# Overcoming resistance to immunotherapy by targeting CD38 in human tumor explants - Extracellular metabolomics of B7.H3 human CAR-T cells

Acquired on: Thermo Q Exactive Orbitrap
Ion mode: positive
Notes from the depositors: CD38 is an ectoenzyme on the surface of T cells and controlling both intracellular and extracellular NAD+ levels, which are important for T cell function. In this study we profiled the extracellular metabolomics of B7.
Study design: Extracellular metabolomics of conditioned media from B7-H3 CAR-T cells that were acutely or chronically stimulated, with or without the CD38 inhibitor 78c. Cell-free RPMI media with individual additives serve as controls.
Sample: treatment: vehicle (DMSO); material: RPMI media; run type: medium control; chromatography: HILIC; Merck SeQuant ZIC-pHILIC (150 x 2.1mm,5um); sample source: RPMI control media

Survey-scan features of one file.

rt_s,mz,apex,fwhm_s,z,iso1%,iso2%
616,269.048,7.1e5,18,-,-,-
616,292.027,7.1e5,17,-,-,-
616,361.103,6.4e5,13,-,-,-
616,339.121,5.5e5,16,-,-,-
616,166.129,5.2e5,8,-,-,-
616,146.980,4.8e5,94,-,-,-
617,166.065,1.6e6,21,-,-,-
617,175.083,1.1e6,12,-,-,-
617,199.072,4.9e5,20,-,-,-
617,190.119,4.0e5,16,-,-,-
619,166.064,1.8e6,18,-,-,-
619,247.129,5.3e5,10,-,-,-
620,364.122,2.4e6,12,-,-,-
620,167.068,9.5e5,21,-,-,-
620,289.139,7.2e5,31,-,-,-
620,279.155,6.1e5,15,-,-,-
620,160.108,5.5e5,45,-,-,-
620,166.014,4.8e5,12,-,-,-
620,348.022,4.1e5,21,-,-,-
620,343.143,4.0e5,12,-,-,-
620,380.095,3.8e5,7,-,-,-
620,121.069,3.7e5,29,-,-,-
621,74.097,6.6e5,96,-,-,-
621,206.114,3.7e5,15,-,-,-
622,248.124,2.0e6,22,1,15,-
622,302.098,1.4e6,16,1,15,-
622,360.150,1.4e6,18,1,15,-
622,320.035,6.8e5,16,-,-,-
622,294.130,6.0e5,25,-,-,-
622,305.146,5.9e5,20,-,-,-
622,316.125,5.6e5,14,-,-,-
622,166.016,4.0e5,12,-,-,-
622,143.082,4.0e5,45,-,-,-
623,262.038,1.7e6,13,1,12,-
623,320.109,1.1e6,14,-,-,-
623,332.109,1.0e6,14,-,-,-
624,298.053,2.9e6,16,1,7,10
624,247.092,4.8e5,66,-,-,-
624,174.998,4.1e5,13,-,-,-
626,303.082,9.5e5,12,-,-,-
